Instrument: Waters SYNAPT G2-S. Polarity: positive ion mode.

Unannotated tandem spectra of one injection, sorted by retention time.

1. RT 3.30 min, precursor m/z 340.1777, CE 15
**+++, 20-100%** 327.931,332.991,186.975,220.071,338.151,186.985,147.012,167.117,277.189,294.334

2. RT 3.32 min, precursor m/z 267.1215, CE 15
**+++, 20-100%** 132.906,156.890,221.080,170.110,199.111,243.042,134.086,182.934,174.011,120.091

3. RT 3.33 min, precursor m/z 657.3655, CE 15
**+++, 20-100%** 657.362,591.480,524.876,433.045,221.045,457.840,372.025,484.172,421.205,237.011

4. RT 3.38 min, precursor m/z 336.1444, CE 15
**+++, 20-100%** 125.024,175.040
**++, 5-20%** 277.071,193.048,235.916,144.105,336.146,253.870,214.982,198.973

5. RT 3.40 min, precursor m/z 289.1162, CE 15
**+++, 20-100%** 289.116,117.073,141.070,230.878,174.975,187.076,118.077,222.811,105.070,199.093

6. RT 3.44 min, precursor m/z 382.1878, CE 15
**+++, 20-100%** 382.189,245.119,263.128,207.100,205.086,130.089,199.023,178.887,254.978
**++, 5-20%** 223.957

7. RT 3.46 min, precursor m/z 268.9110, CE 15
**+++, 20-100%** 166.933,129.068,137.066,143.083,130.053,178.910,148.928,147.080,170.870,226.202

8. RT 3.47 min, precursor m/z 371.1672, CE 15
**+++, 20-100%** 195.044,221.084,202.889,245.080,327.175,107.018,336.823,128.005,306.780,115.003

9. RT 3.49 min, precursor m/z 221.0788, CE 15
**+++, 20-100%** 134.027,157.095,121.121,182.156,138.963,175.091,128.064,193.101,176.072,197.040

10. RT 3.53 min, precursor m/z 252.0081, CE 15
**+++, 20-100%** 169.911,151.926,149.908,132.904,133.913,158.061,126.971,179.109,129.972,145.983

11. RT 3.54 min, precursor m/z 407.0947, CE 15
**+++, 20-100%** 109.970,233.112,159.080,326.795,248.829,231.033,233.119,235.091,207.980,287.981

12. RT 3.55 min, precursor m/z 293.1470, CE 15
**+++, 20-100%** 103.055,166.932,171.002,148.076,171.082,188.030,153.019,253.124,279.070,186.080

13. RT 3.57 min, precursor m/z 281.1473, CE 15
**+++, 20-100%** 145.078,151.048,139.077,196.022,207.069,101.916,266.249,156.045,208.877,193.102

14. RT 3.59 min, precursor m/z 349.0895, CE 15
**+++, 20-100%** 270.131,199.020,167.043,164.116,334.008,176.085,189.975,246.032,202.119,176.017

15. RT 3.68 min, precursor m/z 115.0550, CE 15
**+++, 20-100%** 104.956,115.052

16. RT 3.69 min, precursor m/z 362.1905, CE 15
**+++, 20-100%** 285.134,166.936,121.069,130.066,139.111,189.106,283.059,133.101,214.018,103.054

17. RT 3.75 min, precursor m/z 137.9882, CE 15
**+++, 20-100%** 137.046

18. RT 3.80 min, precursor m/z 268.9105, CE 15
**+++, 20-100%** 153.019,132.905
**++, 5-20%** 150.910,168.960,155.062,224.028,253.105,154.068,178.093,119.048

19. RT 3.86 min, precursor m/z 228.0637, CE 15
**+++, 20-100%** 187.008,149.907,175.107,187.013,150.911,130.065,145.103,189.162,151.121,169.909

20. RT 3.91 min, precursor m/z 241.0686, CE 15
**+++, 20-100%** 166.074,137.884,155.052,170.077,177.057,181.066,201.067,171.943,189.024,197.058

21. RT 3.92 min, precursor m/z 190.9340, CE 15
**+++, 20-100%** 163.077,159.961,122.914,107.049,133.095,175.076,112.992,116.930,132.058,135.009

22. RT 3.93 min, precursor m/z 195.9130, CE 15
**+++, 20-100%** 114.129,113.965,120.951,106.955,128.064,155.118,154.907,107.050,115.055,142.841

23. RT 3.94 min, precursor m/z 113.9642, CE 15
**+++, 20-100%** 110.822

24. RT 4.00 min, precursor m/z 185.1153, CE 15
**+++, 20-100%** 121.064,143.072,102.049,102.955,182.063,143.080,100.956,109.028,126.048

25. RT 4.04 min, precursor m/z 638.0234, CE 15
**+++, 20-100%** 240.884,175.120,570.351,543.327,226.106,232.094,600.042,547.132,196.107,225.264

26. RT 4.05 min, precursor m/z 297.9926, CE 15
**+++, 20-100%** 171.012,200.971,203.102,167.076,196.006,179.089,199.877,227.082,127.058,213.884

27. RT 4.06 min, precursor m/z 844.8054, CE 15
**+++, 20-100%** 428.925,840.543,525.621,795.363,229.088,743.354,286.175,343.212,418.921,610.344

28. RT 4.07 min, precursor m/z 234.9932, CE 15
**+++, 20-100%** 133.912,132.905,150.917,134.894,146.058,156.892,157.105,172.024,193.899,142.054

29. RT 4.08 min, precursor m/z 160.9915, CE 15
**+++, 20-100%** 136.129,145.099

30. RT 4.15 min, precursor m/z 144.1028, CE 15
**+++, 20-100%** 144.104

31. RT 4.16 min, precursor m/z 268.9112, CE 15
**+++, 20-100%** 227.059,209.046,153.024,191.042,161.027,191.037,179.042,195.885,167.915,189.025

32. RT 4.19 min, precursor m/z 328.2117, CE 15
**+++, 20-100%** 209.874,227.887,210.871
**++, 5-20%** 227.060,225.905,245.898,211.867,256.063,228.892,265.902

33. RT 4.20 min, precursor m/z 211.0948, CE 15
**+++, 20-100%** 152.058,207.067,133.876,104.958,150.039,151.918,171.022,142.080,124.971,181.107

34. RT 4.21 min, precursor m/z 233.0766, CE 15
**+++, 20-100%** 150.914,132.904,167.917,149.907,204.084,123.967,120.011,155.189,168.927,149.902

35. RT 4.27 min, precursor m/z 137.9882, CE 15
**+++, 20-100%** 115.057
**++, 5-20%** 107.077,115.052,100.955

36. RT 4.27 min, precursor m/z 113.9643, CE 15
**+++, 20-100%** 113.963

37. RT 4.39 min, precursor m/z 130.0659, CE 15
**+++, 20-100%** 130.067
**++, 5-20%** 103.056,105.053,103.052

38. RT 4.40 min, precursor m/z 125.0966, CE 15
**+++, 20-100%** 113.478

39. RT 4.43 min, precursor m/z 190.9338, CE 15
**+++, 20-100%** 135.044,103.055,106.078,148.834,138.959,105.051,184.954,186.992,145.093,150.917

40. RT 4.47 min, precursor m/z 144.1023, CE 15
**+++, 20-100%** 144.104,128.067,127.057,129.065,106.075
**++, 5-20%** 115.054

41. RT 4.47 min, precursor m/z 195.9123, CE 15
**+++, 20-100%** 113.964,123.030,113.969,109.077,143.052,121.068,121.872,109.008,159.030,169.077

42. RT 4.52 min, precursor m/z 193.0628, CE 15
**+++, 20-100%** 124.994,105.085,113.965,153.063,183.946,107.088,137.082,175.109,132.904,142.933

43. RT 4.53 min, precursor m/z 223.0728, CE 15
**+++, 20-100%** 107.086,175.999,175.060,184.993,119.053,121.065,145.994,191.990,126.044,187.046

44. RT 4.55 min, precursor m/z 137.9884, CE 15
**+++, 20-100%** 115.057,127.641,112.789,123.009

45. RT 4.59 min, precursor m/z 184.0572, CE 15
**+++, 20-100%** 182.106,120.996,159.083,166.942,166.054,167.072,100.959,115.056,153.073

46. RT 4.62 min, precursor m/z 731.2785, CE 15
**+++, 20-100%** 628.174,195.033,299.095,656.828,699.302,409.049,523.593,631.751,256.865,600.028

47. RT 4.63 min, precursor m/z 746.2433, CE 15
**+++, 20-100%** 651.705,663.636,358.049,634.902,474.948,209.951,703.029,417.094,617.692,322.968

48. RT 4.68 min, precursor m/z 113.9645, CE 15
**+++, 20-100%** 104.953

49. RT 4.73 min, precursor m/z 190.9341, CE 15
**+++, 20-100%** 178.826,135.081,121.066,150.911,179.087,160.192,161.095,126.131,151.076,148.902

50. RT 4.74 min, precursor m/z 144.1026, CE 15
**+++, 20-100%** 144.101,102.056
**++, 5-20%** 102.014,127.057,105.069,104.008

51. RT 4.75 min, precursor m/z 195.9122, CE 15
**+++, 20-100%** 113.967,120.955,121.949,128.064,153.072,154.057,167.086,143.061,123.048,154.980

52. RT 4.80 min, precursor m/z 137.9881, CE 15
**+++, 20-100%** 122.569,109.867,134.370

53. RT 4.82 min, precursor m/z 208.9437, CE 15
**+++, 20-100%** 132.906,105.035,150.917,167.918,152.063,176.969,168.057,126.948,140.908,127.952

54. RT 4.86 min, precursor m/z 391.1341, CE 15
**+++, 20-100%** 391.133,236.872,235.062,149.025,328.779,159.123,187.037,100.970,235.776,178.995

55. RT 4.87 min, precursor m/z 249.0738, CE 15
**+++, 20-100%** 149.908,132.905,167.917,150.911
**++, 5-20%** 150.917,169.911,203.110,191.940,174.060,150.907

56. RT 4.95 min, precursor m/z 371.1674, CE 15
**+++, 20-100%** 288.280,218.001,207.149,190.866,292.074,153.018,269.840,194.121,295.089,331.989

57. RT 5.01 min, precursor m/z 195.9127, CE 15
**+++, 20-100%** 112.078,138.963,115.057,154.018,162.065,102.941,113.962,118.918

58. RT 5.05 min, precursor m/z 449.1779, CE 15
**+++, 20-100%** 274.144,189.054,449.179,275.148
**++, 5-20%** 123.045,161.060,271.079,171.042,316.157,133.064

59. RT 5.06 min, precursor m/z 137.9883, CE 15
**+++, 20-100%** 113.045,115.052,118.182,124.672

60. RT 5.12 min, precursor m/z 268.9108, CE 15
**+++, 20-100%** 140.053,243.236,132.907,148.921,146.004,173.133,105.071,234.197,167.092,160.991

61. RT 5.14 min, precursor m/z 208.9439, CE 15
**+++, 20-100%** 132.905,122.057,183.120,173.006,132.900,104.955,104.959,150.904,204.829,123.046

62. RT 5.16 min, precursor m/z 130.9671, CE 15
**+++, 20-100%** 115.966,118.065

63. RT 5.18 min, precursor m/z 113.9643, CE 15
**+++, 20-100%** 108.945,111.874,103.976,104.010,102.895

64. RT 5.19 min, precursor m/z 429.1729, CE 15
**+++, 20-100%** 253.141,254.147
**++, 5-20%** 324.111,349.056,212.869,266.799,208.141,253.082,311.152,352.808

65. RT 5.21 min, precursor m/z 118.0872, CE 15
**+++, 20-100%** 118.086

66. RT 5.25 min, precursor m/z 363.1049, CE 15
**+++, 20-100%** 333.013,202.759,260.835,289.838,346.424,266.756,343.795,325.954,324.964,181.069

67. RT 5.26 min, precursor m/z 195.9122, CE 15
**+++, 20-100%** 174.866,167.085,113.962,120.957,134.096,191.000,128.062,155.086

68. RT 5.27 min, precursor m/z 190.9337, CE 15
**+++, 20-100%** 135.047,133.030,111.058,134.097,122.065,130.077,135.042,107.089,109.077,182.100

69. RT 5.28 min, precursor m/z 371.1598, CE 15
**+++, 20-100%** 325.311,368.363,128.061,289.836,361.361,189.829,178.087,288.900,331.865,300.152

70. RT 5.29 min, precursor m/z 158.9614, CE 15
**+++, 20-100%** 110.746
**++, 5-20%** 117.059,141.671,131.089,141.687,132.074

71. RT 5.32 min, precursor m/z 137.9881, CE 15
**+++, 20-100%** 111.326,103.655

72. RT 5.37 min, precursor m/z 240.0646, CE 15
**+++, 20-100%** 127.913,140.187,158.050,110.979,138.890,116.876,133.915,159.976,155.897,148.048

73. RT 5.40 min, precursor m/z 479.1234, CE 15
**+++, 20-100%** 303.087,479.119,303.095,303.175,259.062,479.129,165.021,217.029,321.091
**++, 5-20%** 289.863

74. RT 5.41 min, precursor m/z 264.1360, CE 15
**+++, 20-100%** 133.912,151.078,246.129,204.068,150.914,215.067,159.081,156.892,120.976,164.083

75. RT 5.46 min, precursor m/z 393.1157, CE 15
**+++, 20-100%** 217.083,311.139,245.827,213.084,199.021,251.080,179.075,262.805,234.981
**++, 5-20%** 188.836

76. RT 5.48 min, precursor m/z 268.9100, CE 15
**+++, 20-100%** 103.056,129.068,197.996,132.906,151.029,156.889,224.149,203.117,216.957,180.086

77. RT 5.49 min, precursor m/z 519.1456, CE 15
**+++, 20-100%** 375.911,343.090,481.200,277.089,392.729,334.295,326.787,343.193,291.998,382.850

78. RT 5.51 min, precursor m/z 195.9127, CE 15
**+++, 20-100%** 113.964,139.040,139.037,164.999,158.848,114.137,128.062,179.033,107.011,185.038

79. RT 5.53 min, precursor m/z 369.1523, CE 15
**+++, 20-100%** 175.113,193.119,269.825,249.835,350.851,166.134,242.995,328.003,150.915,361.281

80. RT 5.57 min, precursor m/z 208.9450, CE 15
**+++, 20-100%** 132.904,181.964,108.053,151.900,136.017,164.131,197.058,156.973,119.085,150.912

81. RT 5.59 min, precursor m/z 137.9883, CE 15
**+++, 20-100%** 121.002,121.129,101.965,123.072,100.957,114.058,115.846

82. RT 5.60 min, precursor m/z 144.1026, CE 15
**+++, 20-100%** 144.101,128.064

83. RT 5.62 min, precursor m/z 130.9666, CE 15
**+++, 20-100%** 124.964,115.961,127.824

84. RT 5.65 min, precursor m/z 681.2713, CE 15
**+++, 20-100%** 361.074,681.273
**++, 5-20%** 362.073,472.074
**+, 0-5%** 203.054,199.228,153.017,346.912,343.192,119.012

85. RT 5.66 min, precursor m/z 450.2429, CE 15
**+++, 20-100%** 276.159,123.045
**++, 5-20%** 277.163,277.141,234.190,120.091
**+, 0-5%** 138.090,188.026,311.992,191.151

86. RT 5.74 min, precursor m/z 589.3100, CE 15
**+++, 20-100%** 589.311
**++, 5-20%** 509.417,515.259,329.892,342.691,115.086,550.094,553.077,162.094,581.053

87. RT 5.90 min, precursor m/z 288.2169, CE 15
**+++, 20-100%** 144.102,288.214,115.055,107.085,142.075,117.069,105.074,170.997,253.094,199.149

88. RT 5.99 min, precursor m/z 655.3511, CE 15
**+++, 20-100%** 655.351
**+, 0-5%** 607.101,456.119,363.098,450.387,558.130,618.157,482.073,268.125,570.230

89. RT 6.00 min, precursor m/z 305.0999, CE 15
**+++, 20-100%** 208.899,131.123,184.886,207.145,230.051,225.890,121.091,166.083,156.090,154.023

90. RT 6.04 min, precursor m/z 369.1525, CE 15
**+++, 20-100%** 308.700,197.134,162.975,130.076,144.105,118.065,187.112,110.061,245.966,272.200

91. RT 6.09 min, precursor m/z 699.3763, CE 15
**+++, 20-100%** 699.378,699.367
**++, 5-20%** 412.192,159.114,418.769,377.988,358.014,241.117,499.834,357.894

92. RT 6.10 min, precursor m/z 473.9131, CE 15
**+++, 20-100%** 230.049,267.066,301.133,299.123,185.132,185.029,271.838,171.068,195.094,291.174

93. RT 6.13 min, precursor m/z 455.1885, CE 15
**+++, 20-100%** 279.156
**++, 5-20%** 280.160,455.187,279.194
**+, 0-5%** 373.172,269.077,251.071,281.167,396.082,411.261

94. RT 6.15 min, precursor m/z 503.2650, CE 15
**+++, 20-100%** 503.261,271.204,253.197,341.142,331.223,301.213,327.123,205.119,313.216,327.195

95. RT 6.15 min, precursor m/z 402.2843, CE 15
**+++, 20-100%** 163.148,229.118,108.083,161.972,188.931,271.042,251.993,341.182,348.105,219.070

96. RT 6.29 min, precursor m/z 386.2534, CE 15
**+++, 20-100%** 246.034,182.061,167.035,252.100,177.132,132.091,263.144
**++, 5-20%** 347.126,322.099,225.974

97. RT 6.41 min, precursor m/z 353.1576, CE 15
**+++, 20-100%** 189.053,274.148,161.059,274.142,171.045,297.120,115.056,172.952
**++, 5-20%** 191.058,133.067

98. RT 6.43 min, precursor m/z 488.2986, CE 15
**+++, 20-100%** 169.065,488.299,229.086,107.088,141.071,314.175
**++, 5-20%** 411.143,230.091,197.060,251.243

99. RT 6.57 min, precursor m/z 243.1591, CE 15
**+++, 20-100%** 163.075,105.069,145.101,177.093,184.123,141.058,119.083,133.076,149.094,153.019

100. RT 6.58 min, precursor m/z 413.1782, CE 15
**+++, 20-100%** 135.080,177.129,178.130
**++, 5-20%** 163.004,159.116,237.150,338.251,133.100,237.188,213.169
